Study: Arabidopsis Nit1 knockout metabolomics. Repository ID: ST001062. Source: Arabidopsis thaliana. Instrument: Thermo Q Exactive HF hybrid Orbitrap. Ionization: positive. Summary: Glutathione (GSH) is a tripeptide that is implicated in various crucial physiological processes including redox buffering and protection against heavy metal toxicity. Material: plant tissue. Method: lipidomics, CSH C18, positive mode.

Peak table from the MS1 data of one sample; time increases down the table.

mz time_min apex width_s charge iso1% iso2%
787.4960 3.30 1.2e6 2 - - -
758.4739 3.30 1.1e6 2 1 69 -
828.5764 3.30 1.1e6 2 1 50 -
744.5180 3.30 8.6e5 2 - - -
810.4893 3.30 5.5e5 2 - - -
358.3086 3.30 4.6e5 2 - - -
262.2533 3.31 3.0e6 2 1 18 -
567.4206 3.31 2.4e6 2 1 44 7
449.2859 3.31 7.4e5 2 1 20 -
214.1056 3.31 5.0e5 9 - - -
624.4481 3.31 6.9e5 2 - - -
817.4724 3.32 4.0e6 2 - - -
214.0803 3.32 1.2e6 9 - - -
819.4796 3.32 5.9e5 2 - - -
441.7969 3.33 1.2e6 3 2 51 -
425.3421 3.33 5.8e5 2 1 45 -
882.5873 3.34 2.2e6 3 1 51 13
628.1960 3.34 2.2e6 2 1 60 42
730.4672 3.34 1.8e6 2 1 43 -
815.5282 3.34 8.6e5 3 1 54 15
607.4203 3.34 6.8e5 2 1 39 -
788.5446 3.35 1.7e6 2 1 46 -
826.5239 3.35 1.0e6 2 1 43 21
664.4567 3.35 5.4e5 2 - - -
497.3634 3.35 4.7e5 2 - - -
479.3529 3.36 4.0e6 2 1 39 -
413.3419 3.36 1.5e6 2 1 29 -
519.3456 3.36 1.4e6 2 1 38 -
312.3266 3.36 1.1e6 2 1 16 -
542.4217 3.36 8.0e5 2 1 35 -
419.3314 3.36 7.4e5 2 - - -
1007.5575 3.36 6.6e5 3 1 55 24
324.2174 3.37 3.3e6 8 1 18 -
401.3420 3.37 2.3e6 2 1 26 -
818.4759 3.37 1.7e6 6 - - -
214.1020 3.37 1.2e6 89 - - -
236.0740 3.37 8.0e5 75 - - -
615.4256 3.38 5.5e5 2 - - -
420.7736 3.39 5.6e5 3 2 52 -
824.5419 3.39 4.8e5 2 1 37 -
427.7994 3.40 1.4e6 3 2 40 -
686.4765 3.40 7.3e5 2 1 42 -
798.5645 3.41 2.3e6 5 - - -
840.5402 3.41 2.0e6 3 1 57 13
876.5738 3.41 1.1e6 2 1 49 13
765.4563 3.41 8.9e5 3 1 53 14
836.5816 3.41 5.8e5 3 1 74 -
828.5764 3.41 4.7e5 3 1 49 -
746.4986 3.41 4.5e5 2 - - -
814.5607 3.41 1.7e6 3 1 42 15
826.5243 3.41 5.8e5 3 - - -
242.1210 3.41 5.1e5 34 - - -
427.3579 3.41 4.8e5 2 - - -
830.5104 3.42 1.4e6 2 1 50 -
846.5137 3.42 1.1e6 2 1 50 -
411.7863 3.42 1.0e6 11 2 52 -
583.4153 3.42 9.9e5 3 - - -
776.5089 3.42 8.7e5 2 1 36 -
851.4704 3.42 8.5e5 2 1 38 -
659.4826 3.42 7.3e5 2 2 70 -
569.4580 3.42 6.9e5 1 - - -
582.4069 3.42 6.3e5 2 - - -
312.3267 3.42 5.8e5 2 - - -
900.5974 3.42 4.5e5 2 - - -
772.5498 3.43 3.5e6 5 1 47 -
434.8070 3.43 6.5e5 3 - - -
678.4954 3.43 5.6e5 3 - - -
462.3435 3.43 9.9e5 1 - - -
442.8048 3.43 8.7e5 3 2 48 -
233.1125 3.43 4.8e5 12 - - -
796.5500 3.44 3.1e6 3 1 55 -
784.5580 3.44 3.1e6 2 1 46 -
788.5448 3.44 2.9e6 2 1 26 -
850.5966 3.44 2.8e6 3 1 48 -
1119.8536 3.44 1.3e6 2 - - -
587.4672 3.44 1.2e6 2 1 34 -
128.0622 3.44 1.1e6 3 - - -
145.1014 3.44 1.1e6 2 - - -
730.4675 3.44 1.1e6 2 1 65 -
267.2108 3.44 8.1e5 2 - - -
193.1589 3.44 7.9e5 2 - - -
605.4790 3.44 7.2e5 2 - - -
141.0700 3.44 6.3e5 2 - - -
459.3624 3.45 4.8e6 2 1 33 -
137.8536 3.45 4.8e6 2 - - -
167.0340 3.45 3.7e6 2 - - -
307.2424 3.45 3.7e6 2 1 21 -
345.2581 3.45 3.3e6 2 1 34 -
137.8571 3.45 3.2e6 2 - - -
534.4187 3.45 3.0e6 2 - - -
209.0810 3.45 3.0e6 2 - - -
549.4108 3.45 2.7e6 2 1 50 -
492.4046 3.45 2.4e6 3 1 38 -
627.4775 3.45 2.2e6 2 1 57 -
138.1044 3.45 2.1e6 2 - - -
822.5658 3.45 2.1e6 3 - - -
191.0705 3.45 2.1e6 2 - - -
429.3159 3.45 2.0e6 2 1 28 -
175.1484 3.45 1.7e6 2 - - -
261.1488 3.45 1.4e6 2 - - -
